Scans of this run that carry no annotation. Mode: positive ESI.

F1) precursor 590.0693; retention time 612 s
<Mz>174.073 175.076 203.095 232.114 247.051 249.066 307.110 380.250 389.255 447.299 481.246 505.341 563.382 590.069</Mz>
<abundance>0.017 0.012 0.012 0.022 0.010 0.010 0.013 0.011 0.014 0.010 0.012 0.011 0.012 1.000</abundance>

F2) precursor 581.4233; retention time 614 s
<Mz>117.092 351.230 371.244 380.250 389.256 409.273 438.290 438.793 447.298 467.314 496.333 505.340 563.384 579.358</Mz>
<abundance>0.488 0.348 0.367 0.552 0.943 0.520 0.968 0.403 1.000 0.454 0.561 0.582 0.370 0.372</abundance>

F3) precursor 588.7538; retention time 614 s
<Mz>155.079 174.073 203.095 204.092 232.115 233.114 249.064 261.138 389.253 447.298 467.315 505.338 558.025 563.384</Mz>
<abundance>0.621 1.000 0.890 0.486 0.791 0.517 0.626 0.450 0.376 0.536 0.426 0.467 0.695 0.599</abundance>

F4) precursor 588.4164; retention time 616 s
<Mz>155.078 174.072 175.130 203.096 204.093 232.117 233.112 249.071 261.134 389.252 447.297 558.020 563.380 586.055</Mz>
<abundance>0.363 0.553 0.190 0.435 0.269 1.000 0.302 0.377 0.272 0.299 0.455 0.267 0.267 0.196</abundance>

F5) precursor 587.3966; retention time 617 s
<Mz>117.091 155.081 174.073 175.075 175.133 203.092 204.092 232.116 233.116 249.070 389.254 447.302 505.337 558.016</Mz>
<abundance>0.747 0.958 0.930 0.618 0.334 0.359 0.387 0.577 0.440 0.320 0.468 0.432 0.370 1.000</abundance>

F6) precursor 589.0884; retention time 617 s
<Mz>115.075 117.092 174.073 175.073 203.094 204.094 209.036 232.116 233.114 233.181 249.064 262.131 447.299 505.335</Mz>
<abundance>0.333 0.487 1.000 0.357 0.481 0.460 0.382 0.702 0.390 0.355 0.314 0.355 0.484 0.519</abundance>

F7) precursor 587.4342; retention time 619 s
<Mz>87.047 99.084 117.091 155.076 157.126 174.073 175.132 203.094 232.115 233.181 261.139 438.792 539.280 558.019</Mz>
<abundance>0.435 0.388 0.724 0.561 0.375 0.681 0.517 0.414 0.892 0.401 0.435 0.388 0.414 1.000</abundance>

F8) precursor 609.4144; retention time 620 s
<Mz>154.058 155.080 174.070 175.134 203.091 232.110 262.138 447.297 563.375 607.401 609.416</Mz>
<abundance>0.016 0.022 0.024 0.020 0.021 0.034 0.018 0.026 0.018 0.017 1.000</abundance>

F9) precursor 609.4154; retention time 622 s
<Mz>115.076 117.091 155.078 174.074 175.134 203.092 232.111 233.114 233.178 389.254 438.288 496.843 505.345 609.416</Mz>
<abundance>0.013 0.025 0.021 0.030 0.013 0.013 0.013 0.015 0.013 0.024 0.016 0.014 0.014 1.000</abundance>

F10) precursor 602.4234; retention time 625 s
<Mz>117.091 313.202 331.212 351.227 380.249 389.254 409.271 409.774 438.291 447.299 467.309 496.335 505.339 525.355</Mz>
<abundance>0.400 0.435 0.398 0.453 0.771 0.818 0.858 0.517 0.845 1.000 0.577 0.468 0.611 0.410</abundance>

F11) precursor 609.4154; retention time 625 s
<Mz>117.091 155.079 174.074 203.093 232.116 249.066 261.139 380.250 389.252 409.272 447.298 505.339 563.384 609.415</Mz>
<abundance>0.015 0.013 0.021 0.019 0.020 0.014 0.011 0.011 0.010 0.010 0.020 0.021 0.017 1.000</abundance>

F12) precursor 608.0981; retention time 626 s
<Mz>155.078 174.070 175.071 203.096 232.115 233.114 261.138 389.256 438.289 447.294 467.312 467.815 505.334 563.378</Mz>
<abundance>0.663 0.656 0.588 0.781 1.000 0.609 0.619 0.521 0.719 0.914 0.623 0.472 0.868 0.625</abundance>

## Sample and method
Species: Homo sapiens
MS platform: maXis
Preparation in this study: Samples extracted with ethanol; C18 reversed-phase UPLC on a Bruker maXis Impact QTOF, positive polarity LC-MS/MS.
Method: C18 RP-UPLC maXis Impact positive mode
Material: skin swab
Clinical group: healthy late preterm infant
Repository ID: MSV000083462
